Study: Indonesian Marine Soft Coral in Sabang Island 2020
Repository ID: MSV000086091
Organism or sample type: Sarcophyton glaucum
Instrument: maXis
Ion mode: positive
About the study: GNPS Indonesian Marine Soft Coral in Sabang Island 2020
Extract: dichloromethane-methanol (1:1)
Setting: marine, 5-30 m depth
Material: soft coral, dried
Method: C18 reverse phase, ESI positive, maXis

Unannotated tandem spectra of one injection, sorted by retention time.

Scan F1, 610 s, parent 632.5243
# MZ,I
151.053,100
152.057,11
168.082,64
169.084,9
211.131,4
253.182,5
353.203,3
373.225,3
375.291,3
376.277,61
377.278,16
378.286,3
381.201,5
428.369,14
576.493,4
629.476,13
629.551,5
630.480,5

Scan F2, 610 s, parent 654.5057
# MZ,I
84.999,2
151.054,11
168.081,3
179.050,2
197.063,3
225.058,6
353.201,8
369.198,4
396.248,2
398.259,62
399.203,2
399.264,15
544.359,2
588.535,2
635.467,4
651.503,5
652.497,7
652.539,5
654.503,100

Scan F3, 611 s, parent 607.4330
# MZ,I
197.112,1
353.201,44
354.147,2
354.204,9
355.207,1
605.418,3
607.433,100

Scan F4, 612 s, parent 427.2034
# MZ,I
131.061,4
149.074,6
163.092,8
165.071,28
175.093,6
177.070,4
181.064,4
191.090,14
194.106,4
205.103,4
223.081,4
243.121,3
249.154,4
335.153,3
367.179,100
368.185,18
369.188,7
371.204,3
385.186,4
414.339,3
425.170,4
427.202,74

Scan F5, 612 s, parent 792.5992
# MZ,I
184.055,100
185.059,3
558.487,4
790.617,4
792.600,97

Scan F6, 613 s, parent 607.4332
# MZ,I
353.200,36
354.203,7
355.209,1
604.449,1
605.448,1
607.433,100

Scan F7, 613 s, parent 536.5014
# MZ,I
250.239,8
256.251,3
262.240,100
263.242,21
280.251,19
281.255,4
518.493,3

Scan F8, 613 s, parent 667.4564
# MZ,I
147.991,13
253.178,8
299.190,8
353.201,55
354.208,19
355.211,8
367.214,9
410.262,9
413.223,78
414.226,18
416.256,20
542.492,7
607.433,21
608.433,17
609.448,46
610.451,28
611.461,12
664.481,32
664.542,7
664.737,8
665.491,18
667.455,100

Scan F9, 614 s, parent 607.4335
# MZ,I
253.181,1
353.201,40
354.204,9
355.213,2
604.442,2
605.469,2
607.433,100

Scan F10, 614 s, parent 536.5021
# MZ,I
94.038,3
250.239,10
256.251,4
262.240,100
263.243,21
280.252,18
281.255,4

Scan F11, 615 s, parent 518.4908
# MZ,I
250.241,7
251.245,4
256.250,7
261.171,4
262.240,100
263.244,14
280.252,22
281.255,6
363.170,3
515.352,8
515.405,3

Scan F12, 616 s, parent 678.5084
# MZ,I
422.261,100
423.264,29
424.270,5
678.508,21

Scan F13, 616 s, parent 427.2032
# MZ,I
81.041,6
143.062,4
145.044,4
155.066,7
160.101,3
161.072,4
163.057,3
163.093,5
165.070,30
177.071,5
189.112,5
191.087,6
203.090,3
215.090,4
239.159,5
255.147,3
295.154,6
367.180,100
368.181,17
369.189,5
425.212,4
427.203,78

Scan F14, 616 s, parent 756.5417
# MZ,I
161.113,2
184.055,3
256.120,3
274.134,2
302.129,3
320.140,15
321.139,3
361.268,2
362.269,2
472.264,3
499.374,2
501.318,2
584.395,5
585.400,2
644.418,5
645.413,3
696.518,8
697.525,6
753.559,4
754.568,2
754.629,4
756.542,100

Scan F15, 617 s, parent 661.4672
# MZ,I
151.054,47
152.058,10
168.082,32
169.086,8
197.061,5
225.059,17
353.199,8
354.199,5
401.285,4
402.292,36
403.299,12
404.309,5
489.310,6
549.333,11
550.337,8
601.444,10
602.449,8
607.439,5
658.453,81
658.509,24
659.459,45
661.465,100

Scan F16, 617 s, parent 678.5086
# MZ,I
422.260,100
423.264,32
424.273,15
425.279,3
607.433,4
675.517,5
676.521,4
678.508,18

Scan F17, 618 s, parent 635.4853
# MZ,I
131.059,1
135.095,1
149.110,1
171.093,1
253.186,1
255.197,1
295.178,1
299.187,1
353.212,4
354.220,3
369.335,1
381.193,1
429.371,1
579.441,1
593.439,2
614.476,1
632.494,1
633.161,1
633.449,11
635.486,100

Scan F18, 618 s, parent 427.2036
# MZ,I
71.054,3
81.038,3
95.061,4
123.020,7
149.074,9
151.090,4
165.070,30
177.069,4
191.091,7
203.088,4
205.105,5
239.162,5
275.187,4
286.177,5
293.128,7
335.148,3
367.180,100
368.186,25
369.197,3
385.186,4
425.277,3
427.204,90

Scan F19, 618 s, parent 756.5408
# MZ,I
147.098,4
184.055,7
255.199,3
274.133,3
302.129,3
320.137,8
362.265,5
375.243,4
392.287,3
472.262,3
499.367,3
501.317,3
584.393,4
644.416,8
645.409,5
696.523,9
697.531,4
752.534,4
753.547,12
754.555,7
754.616,9
756.541,100

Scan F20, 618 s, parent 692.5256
# MZ,I
436.277,51
437.281,15
438.293,3
689.517,2
692.524,100

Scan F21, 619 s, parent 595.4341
# MZ,I
341.202,1
353.199,35
354.203,8
355.206,1
592.678,1
593.454,1
595.432,100

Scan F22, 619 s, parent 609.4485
# MZ,I
296.321,2
307.190,3
325.199,3
341.203,2
351.183,6
353.200,32
354.204,7
355.216,5
357.236,3
607.432,54
607.522,3
609.448,100

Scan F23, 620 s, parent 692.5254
# MZ,I
109.075,4
135.093,4
137.034,2
147.094,3
151.059,3
276.111,3
293.123,2
294.124,3
360.275,2
424.280,9
426.281,2
436.278,48
437.280,21
438.289,6
439.283,2
627.486,2
628.531,13
630.547,2
689.524,9
690.520,6
690.579,5
692.524,100

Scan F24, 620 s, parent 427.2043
# MZ,I
95.058,4
119.060,5
131.062,6
163.053,5
163.091,8
165.071,36
166.069,5
173.074,4
175.091,6
177.070,7
179.090,6
183.099,6
191.087,5
217.101,4
233.141,5
295.158,5
335.163,4
336.164,4
367.180,100
368.180,16
373.305,5
427.204,96

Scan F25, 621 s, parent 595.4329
# MZ,I
353.200,44
354.204,10
595.432,100

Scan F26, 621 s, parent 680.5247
# MZ,I
195.121,4
422.258,6
423.268,2
424.277,62
425.279,16
426.288,2
438.297,2
616.525,3
677.500,3
678.520,3
680.525,100

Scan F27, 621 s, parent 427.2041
# MZ,I
145.078,4
149.076,9
163.090,4
165.071,40
177.075,9
183.096,3
191.090,5
203.092,4
205.104,11
215.131,4
233.139,7
239.165,5
247.157,4
295.159,7
340.187,6
367.180,100
368.184,23
369.186,6
371.223,4
425.210,6
425.279,4
427.202,86

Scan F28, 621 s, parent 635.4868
# MZ,I
133.080,4
135.096,2
145.081,3
147.093,3
151.126,2
173.114,3
235.118,2
299.190,3
353.214,6
354.210,3
428.361,5
429.368,3
563.320,2
575.430,7
579.434,3
581.455,4
593.441,4
632.489,7
632.555,3
633.151,6
633.451,16
635.486,100

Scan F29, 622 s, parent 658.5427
# MZ,I
95.055,8
135.096,5
151.054,100
152.056,11
161.113,7
168.082,52
169.083,5
225.061,5
331.253,13
352.316,5
353.203,7
367.330,5
371.212,52
372.213,16
402.295,50
403.299,20
460.291,6
489.376,6
655.430,11
655.492,100
656.492,50
658.536,11

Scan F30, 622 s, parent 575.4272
# MZ,I
323.187,3
351.170,4
463.299,25
464.302,7
465.308,1
572.446,1
572.500,1
573.445,2
573.478,2
575.427,100

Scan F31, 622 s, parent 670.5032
# MZ,I
85.000,1
147.991,1
149.109,1
161.109,1
165.068,2
175.128,1
334.119,1
353.201,1
381.342,2
412.275,3
416.248,1
417.297,2
446.245,7
447.245,1
558.375,20
559.377,8
560.498,1
609.446,3
610.449,1
667.506,5
668.523,18
670.501,100

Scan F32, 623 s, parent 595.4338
# MZ,I
145.081,2
147.093,5
173.118,3
181.029,6
271.192,2
277.131,2
299.187,3
310.307,3
325.203,7
339.184,7
339.216,4
341.200,2
343.210,4
353.200,45
354.204,7
567.474,3
592.464,3
592.506,3
592.677,9
593.455,13
593.673,11
595.434,100

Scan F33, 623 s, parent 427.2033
# MZ,I
131.060,4
149.074,9
163.092,7
165.071,35
167.086,3
169.082,7
177.066,5
187.095,6
191.087,6
195.081,3
205.108,4
209.062,6
223.087,4
286.143,4
295.158,4
367.179,100
368.184,29
369.185,5
395.170,4
425.185,5
425.239,5
427.203,92

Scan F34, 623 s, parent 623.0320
# MZ,I
269.921,4
289.931,6
325.205,4
331.947,5
351.951,5
353.200,40
354.204,8
367.218,5
369.202,4
393.964,14
413.970,8
415.968,9
455.983,12
475.991,14
477.986,22
540.004,61
541.005,7
558.017,17
619.528,7
620.527,8
621.449,100
623.033,76

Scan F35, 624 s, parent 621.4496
# MZ,I
131.062,2
253.178,2
289.931,2
309.201,2
311.937,3
331.946,5
333.941,2
351.949,3
353.200,44
354.203,12
363.278,8
393.965,10
413.973,8
415.966,8
455.981,9
475.990,10
477.984,19
540.004,44
541.005,5
558.014,14
619.526,14
621.448,100

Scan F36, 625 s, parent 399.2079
# MZ,I
95.056,3
123.053,3
145.078,3
171.100,3
177.069,3
399.208,100

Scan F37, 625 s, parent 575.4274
# MZ,I
123.019,3
144.070,3
193.066,4
225.137,3
297.194,5
317.235,6
319.218,4
320.244,4
321.170,4
322.205,8
323.184,14
324.193,4
351.168,8
463.300,15
465.307,5
514.419,3
535.410,4
572.438,8
572.489,23
573.484,100
575.427,64

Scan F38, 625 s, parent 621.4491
# MZ,I
253.181,7
289.932,5
290.916,4
329.950,4
331.942,9
353.200,92
353.947,5
354.202,20
363.280,19
364.280,5
367.214,10
393.963,13
413.973,7
415.966,11
455.981,15
475.988,13
477.987,24
540.004,73
541.007,6
558.018,22
619.526,46
621.448,100

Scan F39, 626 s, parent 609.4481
# MZ,I
253.182,2
307.192,5
308.195,1
325.205,1
327.222,1
351.184,12
352.189,2
353.200,47
354.203,15
355.213,7
356.217,2
357.232,1
607.433,31
609.448,100

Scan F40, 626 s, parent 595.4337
# MZ,I
93.044,2
95.056,3
179.127,2
323.187,4
324.190,6
325.205,2
337.205,2
339.185,4
339.216,7
341.201,3
341.244,2
343.215,2
353.200,29
354.200,6
539.436,4
592.467,3
592.588,2
592.675,7
593.419,8
593.454,12
593.672,2
595.435,100

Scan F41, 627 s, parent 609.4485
# MZ,I
145.078,2
147.095,2
211.133,2
299.192,2
351.185,6
353.200,57
354.204,13
355.215,7
607.434,17
609.448,100

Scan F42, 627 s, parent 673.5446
# MZ,I
109.075,2
135.092,2
147.095,3
149.112,2
151.054,4
159.096,2
161.111,2
168.082,3
175.130,3
215.162,2
375.242,3
381.345,4
382.344,2
404.311,3
417.302,5
418.309,3
645.546,2
670.500,2
670.533,2
671.515,3
671.588,2
673.540,100

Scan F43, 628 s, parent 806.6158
# MZ,I
184.055,2
428.366,1
803.619,1
804.603,3
806.615,100

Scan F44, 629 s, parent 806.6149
# MZ,I
184.055,1
496.318,1
804.601,1
806.615,100

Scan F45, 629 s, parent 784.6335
# MZ,I
247.228,4
259.228,21
260.232,4
276.256,100
277.259,25
294.268,11
328.312,22
329.314,6
366.329,3
394.361,4
406.361,4
424.374,17
425.375,5
574.556,3
586.554,37
587.559,18
588.566,9
589.572,4
604.566,20
605.570,8
766.622,13
767.627,7

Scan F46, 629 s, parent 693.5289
# MZ,I
149.109,1
369.215,1
411.266,4
412.271,1
436.279,4
437.274,1
438.295,1
690.562,1
691.458,1
693.529,100

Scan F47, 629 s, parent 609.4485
# MZ,I
119.062,2
271.194,2
307.193,3
325.204,4
327.218,4
351.179,4
353.201,57
354.204,15
355.213,7
357.230,2
607.435,14
609.449,100

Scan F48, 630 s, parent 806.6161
# MZ,I
184.054,1
496.324,1
738.578,1
804.608,1
806.616,100

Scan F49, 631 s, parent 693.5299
# MZ,I
152.049,1
317.235,1
369.219,1
411.264,5
412.271,1
436.279,3
437.281,1
438.295,2
439.293,1
630.540,2
652.487,1
691.514,1
693.529,100

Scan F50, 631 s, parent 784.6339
# MZ,I
247.227,4
259.228,14
260.232,5
276.256,100
277.260,16
294.268,11
328.311,15
329.314,5
366.330,3
394.360,4
406.361,4
424.373,15
425.374,3
586.556,30
587.556,15
588.569,8
589.575,4
604.569,19
605.568,10
766.620,11
767.628,6
784.640,4

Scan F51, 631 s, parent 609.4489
# MZ,I
121.077,1
325.203,3
327.219,1
351.185,5
353.200,35
354.204,8
355.212,3
357.230,1
607.433,15
609.449,100

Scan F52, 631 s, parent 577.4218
# MZ,I
119.060,5
159.095,4
321.171,3
323.189,23
324.198,4
325.204,100
326.210,3
574.430,4
574.511,3
575.361,5
575.428,14
575.485,5
577.421,83

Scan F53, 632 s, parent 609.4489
# MZ,I
299.189,1
325.206,2
351.185,4
352.188,1
353.200,30
354.204,9
355.212,2
607.434,10
609.449,100

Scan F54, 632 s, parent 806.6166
# MZ,I
104.077,1
124.064,1
135.092,1
184.054,5
205.181,1
247.157,1
376.313,1
428.373,2
496.323,1
609.452,1
610.453,1
641.500,1
738.570,3
739.571,2
741.598,1
785.569,1
803.230,1
803.523,1
803.626,4
804.440,1
804.602,5
806.616,100

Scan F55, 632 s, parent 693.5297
# MZ,I
152.047,6
317.238,2
353.204,3
374.291,7
376.308,3
383.361,2
411.264,3
422.262,5
436.278,76
437.281,20
438.296,17
439.301,5
609.456,7
610.457,4
630.544,11
631.551,7
690.542,7
691.466,4
691.533,4
693.530,100

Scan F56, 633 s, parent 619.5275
# MZ,I
125.969,5
289.931,6
331.944,8
351.953,6
363.181,7
363.279,41
364.283,12
367.214,9
393.965,20
413.971,7
415.964,8
455.982,16
475.990,19
477.984,26
493.999,5
540.003,85
541.018,8
558.014,29
563.442,7
616.502,6
617.474,10
619.530,100

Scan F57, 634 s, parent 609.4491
# MZ,I
353.200,33
354.203,8
355.209,1
609.449,100

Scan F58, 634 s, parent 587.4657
# MZ,I
147.096,13
159.095,14
169.080,14
171.097,17
173.112,16
183.099,21
197.115,29
211.132,31
215.130,14
239.128,14
253.181,100
254.186,22
263.166,14
271.193,48
281.179,44
282.178,14
299.190,82
300.192,17
313.205,22
331.219,28
585.453,24
587.467,24

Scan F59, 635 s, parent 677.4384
# MZ,I
353.200,16
354.203,6
609.449,100
610.453,37
611.456,9
674.533,3

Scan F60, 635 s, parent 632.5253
# MZ,I
133.078,16
145.080,13
157.080,15
159.097,15
171.096,24
173.111,11
183.097,25
197.115,21
211.131,24
253.181,84
254.184,27
257.140,12
263.167,12
271.192,40
281.177,49
282.181,16
299.188,100
300.194,17
428.370,25
629.497,31
630.503,12
632.527,25
